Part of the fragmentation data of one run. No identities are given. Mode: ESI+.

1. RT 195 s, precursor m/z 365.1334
120.0814  17, 123.0434  16, 136.9896  23, 149.0591  18, 160.9892  27, 181.0544  25, 186.0561  17, 195.0725  18, 196.0218  17, 209.1342  18, 213.1098  21, 215.0191  17, 217.0986  18, 246.1398  19, 250.9479  21, 263.1156  31, 264.0944  20, 265.1036  21, 267.0475  29, 267.1067  21, 276.1477  21, 282.1149  19, 293.1419  20, 295.1146  23, 302.1272  25, 321.1826  21, 321.2097  21, 326.1166  19, 329.1786  18, 343.1110  23, 345.0077  18, 352.0862  21, 356.6803  27, 363.1434  21, 363.2011  25, 365.1352  999

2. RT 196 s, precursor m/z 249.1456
102.0537  25, 105.0322  28, 117.0936  32, 137.0613  27, 156.1398  15, 157.0847  15, 161.1035  29, 163.1051  21, 165.0585  20, 165.1177  29, 169.0703  20, 178.0605  30, 179.0034  26, 183.0305  18, 185.0322  20, 185.1382  17, 187.1067  22, 194.0753  36, 195.0379  27, 197.0067  15, 199.0673  25, 202.0760  17, 203.1059  18, 206.0670  30, 212.0091  29, 215.0063  17, 217.0762  24, 221.0650  15, 222.0735  21, 225.1524  26, 227.0941  44, 228.0718  20, 231.0659  40, 238.0426  38, 241.0754  22, 249.1452  999

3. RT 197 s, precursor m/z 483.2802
83.0846  329, 107.0675  340, 119.0698  299, 121.0645  710, 133.0832  999, 139.0733  309, 144.0760  412, 149.0635  432, 150.9410  329, 154.9398  391, 186.1064  299, 188.1013  412, 194.1013  371, 195.0992  412, 197.0121  649, 199.1185  329, 210.1160  649, 236.0565  329, 259.0703  350, 260.0848  329, 265.1676  340, 269.0399  381, 321.0221  432, 337.1004  340, 343.1443  391, 349.1652  309, 353.1776  412, 359.1931  412, 363.1362  432, 365.1234  443, 383.1389  546, 442.1289  309, 463.1047  319, 463.1840  371, 481.2475  443, 481.4254  350

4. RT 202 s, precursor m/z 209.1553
99.0392  51, 99.0805  72, 105.0347  307, 107.0856  44, 109.0999  146, 149.0388  150, 149.0605  999, 153.0945  71, 165.1259  44, 191.1438  63, 209.1536  129

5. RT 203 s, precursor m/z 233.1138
85.0660  60, 109.0253  155, 120.0621  69, 122.1045  91, 126.0576  55, 127.0053  74, 128.9863  69, 129.0594  72, 139.1102  64, 147.0862  69, 148.9651  52, 153.0870  81, 160.0604  50, 163.0687  57, 169.9297  69, 177.0810  69, 179.9994  50, 181.0408  64, 199.0948  79, 200.0702  153, 200.8753  55, 203.0788  62, 209.0683  81, 211.9611  50, 215.0230  81, 216.1574  60, 217.0996  60, 218.0509  69, 231.1302  74, 233.1148  999

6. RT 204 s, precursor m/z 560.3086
89.0580  103, 131.0699  93, 133.0877  398, 144.1091  106, 149.0523  165, 151.0454  137, 163.0696  93, 166.0871  115, 188.1017  93, 199.1268  152, 210.1196  103, 213.1143  90, 229.1387  109, 232.1313  112, 233.0770  168, 249.8812  112, 259.1252  93, 279.1131  118, 327.1060  93, 329.0261  93, 337.1063  871, 338.0707  109, 360.0763  96, 370.3473  106, 372.1054  103, 413.0992  96, 442.2135  93, 524.0855  109, 549.3116  128, 554.1829  106, 557.2989  274, 557.8100  134, 557.8398  174, 558.3060  168, 558.3497  224, 560.3106  999

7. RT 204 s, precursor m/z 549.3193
89.0605  43, 133.0847  57, 233.0777  171, 233.1156  46, 234.0816  45, 337.1024  999, 338.1071  254

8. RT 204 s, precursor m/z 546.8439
89.0592  75, 133.0828  40, 230.0929  43, 233.0775  102, 337.1031  999, 338.1058  165, 339.1086  65, 544.2969  55

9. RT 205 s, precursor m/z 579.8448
87.0407  173, 89.0585  426, 133.0850  837, 144.0766  170, 176.8272  137, 177.0546  206, 177.1225  314, 188.1097  141, 210.1181  133, 221.1432  216, 227.7692  133, 232.1268  180, 241.0795  126, 267.1564  505, 268.1601  130, 274.1529  126, 285.1802  126, 319.1067  126, 326.7253  184, 337.1057  613, 340.7127  130, 344.1515  144, 397.2269  137, 407.0627  130, 407.6561  141, 408.1794  137, 462.1854  170, 465.1555  133, 522.2534  130, 568.8607  415, 571.3252  556, 571.8319  544, 577.2941  151, 577.8766  512, 579.8408  999

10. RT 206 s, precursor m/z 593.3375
89.0596  59, 133.0855  138, 144.0777  78, 155.0926  22, 166.0881  100, 177.1123  66, 180.1021  40, 188.1014  77, 210.1158  38, 213.1397  32, 221.1370  31, 225.1409  29, 232.1292  74, 243.1474  21, 254.1423  21, 285.1590  122, 295.6843  20, 301.1526  27, 329.1552  22, 337.1046  37, 340.1261  25, 343.1645  56, 344.1748  94, 345.1810  489, 346.1821  104, 365.1318  21, 468.2477  413, 469.2525  90, 470.2633  129, 471.2681  46, 590.2227  22, 590.3162  27, 591.3101  56, 593.3318  999

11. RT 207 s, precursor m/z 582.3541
87.0456  112, 88.9607  82, 89.0583  604, 111.0733  90, 124.0832  192, 133.0839  999, 155.0848  107, 177.1127  764, 184.0727  126, 199.1173  204, 208.1276  104, 210.1160  121, 221.1391  189, 222.1448  112, 243.1499  260, 244.1623  82, 263.0488  104, 265.1682  221, 267.1617  621, 283.1770  82, 309.1875  97, 325.1256  107, 337.1094  354, 350.0977  92, 351.1703  97, 357.1350  95, 359.0836  102, 391.2064  95, 399.1593  97, 406.6793  85, 421.1859  112, 549.1716  131, 577.3169  92, 579.2025  112, 579.8101  85, 580.2289  104

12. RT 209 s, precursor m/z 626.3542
87.0453  35, 89.0599  74, 133.0600  40, 133.0821  58, 144.0791  63, 151.0411  58, 166.0874  107, 177.1087  53, 213.1333  36, 232.1215  36, 239.1505  34, 245.1258  41, 271.1455  41, 279.0776  33, 283.1493  50, 285.1611  120, 301.1562  66, 329.1576  51, 337.1087  32, 343.1632  74, 344.1697  225, 345.1732  63, 468.2512  360, 469.2530  154, 470.2467  38, 593.3360  418, 594.3302  82, 595.3416  54, 615.3580  70, 615.8320  52, 615.8679  60, 623.3474  74, 623.8712  327, 624.2722  38, 624.3759  150, 626.3539  999

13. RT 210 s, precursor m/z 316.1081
105.0338  101, 149.0596  999, 150.0624  142, 316.1101  51

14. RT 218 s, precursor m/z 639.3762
121.0247  51, 123.0835  78, 172.9503  58, 180.0996  57, 211.1197  78, 213.0994  73, 226.1542  57, 285.1581  154, 286.1636  61, 289.1566  57, 301.1569  139, 303.1712  48, 323.1877  114, 325.1687  86, 329.1481  66, 337.1094  111, 343.1671  254, 344.1730  449, 345.1770  166, 346.1730  61, 349.0761  48, 456.1647  51, 466.2354  89, 468.2479  874, 469.2082  92, 469.2527  398, 470.2540  57, 487.0791  58, 556.7287  54, 591.3161  73, 593.3344  999, 594.3392  458, 595.3378  87, 596.1385  49, 637.3591  89, 639.3812  970

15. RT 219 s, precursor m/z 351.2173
133.1019  24, 149.0613  22, 161.1384  36, 163.1109  46, 164.0698  19, 166.1012  23, 183.1625  41, 205.1030  34, 206.0339  26, 206.1504  28, 211.1362  32, 215.0172  22, 217.0680  24, 219.0150  22, 222.1328  22, 232.0843  22, 233.0826  25, 250.0926  32, 258.1697  23, 261.1920  19, 277.0729  22, 278.2173  22, 282.0080  22, 289.2340  24, 301.1170  22, 305.1706  59, 307.1207  34, 313.8459  44, 323.1262  19, 323.1782  22, 333.3082  22, 334.2097  28, 336.1866  21, 349.1647  99, 349.2015  154, 351.2131  999

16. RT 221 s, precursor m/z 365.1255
104.9891  172, 105.0316  413, 123.0406  165, 124.0402  200, 127.0766  220, 139.1151  158, 148.0463  165, 149.0586  220, 154.0165  158, 165.0937  207, 178.9995  145, 180.1028  152, 183.0423  248, 184.0872  172, 193.0863  262, 197.1087  220, 198.0361  152, 203.1418  193, 219.0751  152, 228.2600  248, 233.1079  165, 238.1102  207, 248.1115  234, 249.0869  310, 261.0031  200, 261.0972  296, 263.1284  200, 279.6909  186, 281.0546  186, 303.1032  152, 307.1869  145, 329.2124  145, 333.1841  269, 353.1003  207, 363.1826  771, 363.2132  999

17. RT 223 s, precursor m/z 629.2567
149.0595  121, 180.1018  88, 182.0858  72, 186.1138  74, 196.0916  63, 197.0149  99, 235.1734  61, 251.3149  61, 255.0656  67, 282.1336  63, 291.1704  148, 303.1728  254, 317.1676  65, 319.1260  65, 319.9926  61, 320.1665  63, 322.9009  63, 337.1042  135, 337.1700  72, 351.1793  130, 365.1411  137, 377.1771  88, 385.1895  76, 393.0847  63, 399.0632  83, 399.1878  99, 407.7112  88, 412.2452  63, 441.0981  63, 534.5179  74, 542.1019  67, 547.2017  88, 576.4765  67, 613.2034  63, 615.2981  76, 629.2515  999

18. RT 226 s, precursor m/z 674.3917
166.0872  21, 211.1288  29, 239.1190  70, 257.1286  84, 266.0511  25, 266.1371  28, 285.1878  28, 290.1849  22, 334.1819  23, 337.1031  132, 343.1661  25, 350.1825  25, 363.1281  23, 363.2253  21, 365.1354  189, 369.2173  33, 373.0435  21, 381.1851  21, 418.6550  25, 422.2100  33, 424.2225  183, 425.2236  29, 467.2357  21, 489.2933  22, 505.3000  33, 529.2056  25, 549.2530  28, 549.3049  181, 550.3047  48, 551.3149  39, 568.4669  21, 570.1552  21, 657.3902  21, 671.2614  27, 672.3859  27, 674.3916  999

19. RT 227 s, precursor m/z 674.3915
167.0686  44, 169.0877  29, 174.0720  26, 181.0493  39, 189.1205  30, 211.1414  28, 236.0934  32, 257.1256  87, 258.1393  29, 278.1547  31, 291.1718  29, 304.1301  29, 304.1779  33, 306.2038  52, 312.6810  29, 332.2079  30, 337.1016  161, 350.1873  37, 362.1795  31, 364.2172  29, 365.1353  228, 365.1887  31, 423.2072  32, 424.1336  33, 424.2252  287, 425.2209  52, 431.1118  29, 433.1549  29, 500.2254  26, 545.4050  35, 549.3038  236, 550.3188  81, 551.1318  29, 627.9213  33, 634.3397  31, 674.3907  999

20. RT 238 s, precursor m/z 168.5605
95.0497  64, 105.0332  999, 106.0346  50, 111.0425  66, 112.9918  93, 130.9799  48, 130.9990  53, 133.0974  69, 148.9917  50, 157.0522  501, 166.0560  506, 167.0242  69

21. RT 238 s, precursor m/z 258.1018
105.0326  218, 106.0333  22, 117.0905  53, 145.0691  53, 160.9914  98, 163.0752  102, 164.0789  95, 173.0465  39, 179.0021  191, 180.0075  24, 191.0597  39, 192.0602  21, 197.0121  324, 197.0549  25, 197.0829  309, 198.0147  20, 206.0894  216, 209.0695  56, 215.0229  504, 216.0312  22, 233.0325  38, 239.1312  26, 240.1320  34, 255.0565  30, 258.1015  999

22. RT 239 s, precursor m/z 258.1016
99.0794  21, 105.0337  93, 106.0373  22, 117.0880  30, 118.0940  19, 121.0595  12, 124.0517  12, 136.0676  13, 145.0713  43, 149.0590  31, 154.0809  21, 155.0318  15, 160.9921  55, 163.0735  99, 164.0794  82, 165.0581  13, 165.0838  17, 165.9915  22, 166.0606  12, 179.0034  67, 191.0547  23, 197.0135  235, 197.0836  163, 198.0116  15, 202.0199  13, 206.0881  99, 207.0611  13, 209.0650  39, 215.0216  291, 216.0239  35, 217.0218  19, 218.0800  21, 240.1321  38, 253.0425  13, 255.0531  17, 258.1017  999

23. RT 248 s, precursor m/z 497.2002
259.0944  999, 260.0968  113, 261.1102  770, 262.1150  112, 497.2017  179

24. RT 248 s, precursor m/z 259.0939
259.0936  999, 259.1474  7

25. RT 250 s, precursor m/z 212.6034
84.9589  50, 95.0893  72, 105.0327  484, 105.0687  52, 106.0355  64, 109.0986  167, 111.1071  57, 123.0777  79, 131.9267  48, 133.0860  52, 135.1186  86, 137.0905  41, 139.0351  81, 146.9989  62, 149.0604  999, 149.9411  57, 150.0637  81, 151.0640  91, 151.1561  67, 153.0657  74, 167.1089  52, 171.0308  48, 175.1463  129, 191.0225  45, 205.1075  48, 211.0975  50

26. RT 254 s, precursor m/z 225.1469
95.0844  68, 99.0805  57, 105.0335  84, 112.0275  59, 121.0320  59, 126.1269  57, 134.9958  72, 143.0546  54, 143.0818  54, 149.0720  54, 150.1033  68, 151.0751  63, 152.0568  72, 166.0471  75, 167.1044  63, 179.0049  84, 179.0636  70, 179.9738  68, 183.0644  57, 185.1536  116, 187.0827  109, 188.0973  66, 196.0702  59, 202.0327  59, 203.0957  111, 207.1412  97, 209.1510  57, 213.0839  68, 213.9789  100, 214.0966  57, 215.0190  61, 218.1004  66, 221.0719  68, 222.0777  57, 223.1077  61, 225.1450  999

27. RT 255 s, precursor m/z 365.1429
85.0279  126, 97.0255  144, 105.0344  170, 125.9961  163, 131.0883  176, 135.0774  157, 137.0947  201, 139.1180  138, 149.0587  157, 154.0953  144, 163.0326  157, 173.0870  132, 185.1548  138, 197.0123  176, 199.1259  245, 215.0771  232, 220.1358  151, 221.0902  157, 221.1177  188, 236.0962  195, 236.9336  188, 251.1242  138, 259.1563  188, 262.9344  170, 264.1331  195, 264.1905  132, 283.1163  170, 299.1125  182, 300.8907  176, 320.8405  138, 331.8361  151, 332.1451  170, 332.2281  126, 341.9126  176, 363.1709  333, 363.2241  999

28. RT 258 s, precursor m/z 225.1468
121.0964  54, 126.0943  54, 135.0854  50, 141.0822  95, 147.0729  101, 149.0933  120, 151.0241  54, 155.0697  60, 172.9533  76, 175.0634  82, 175.0923  85, 180.9813  66, 189.0445  69, 190.1633  69, 190.9649  57, 194.1045  79, 195.1017  79, 197.0084  79, 201.9716  69, 202.0997  88, 203.1414  132, 207.1393  72, 208.0141  63, 209.1478  60, 211.0091  69, 211.1085  85, 214.9562  63, 225.1465  999

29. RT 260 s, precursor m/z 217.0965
105.0330  320, 106.0340  74, 114.0970  54, 121.0988  61, 130.9407  43, 145.0986  59, 153.1250  65, 155.1016  65, 156.0831  77, 160.9909  41, 165.0246  56, 168.9965  45, 169.0966  63, 178.9943  38, 183.0986  50, 185.0331  54, 185.1366  47, 185.9489  47, 187.0578  43, 195.0407  77, 197.0152  113, 199.1308  95, 200.1183  68, 204.0527  257, 212.0746  59, 214.1323  79, 214.7607  50, 215.0264  176, 215.0771  56, 217.0949  999

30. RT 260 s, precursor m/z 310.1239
85.0659  54, 100.0218  358, 101.0265  40, 105.0299  67, 111.0789  44, 116.0164  345, 118.0329  441, 139.1112  60, 166.9556  999, 184.9682  57, 191.1503  40, 197.9935  75, 205.1222  53, 223.0147  124, 224.0235  53, 254.0679  89, 279.0828  50, 291.1950  42, 293.2155  141, 310.1222  225

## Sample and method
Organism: Homo sapiens
Acquired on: maXis
Material: feces
Project: Danone fermentation study
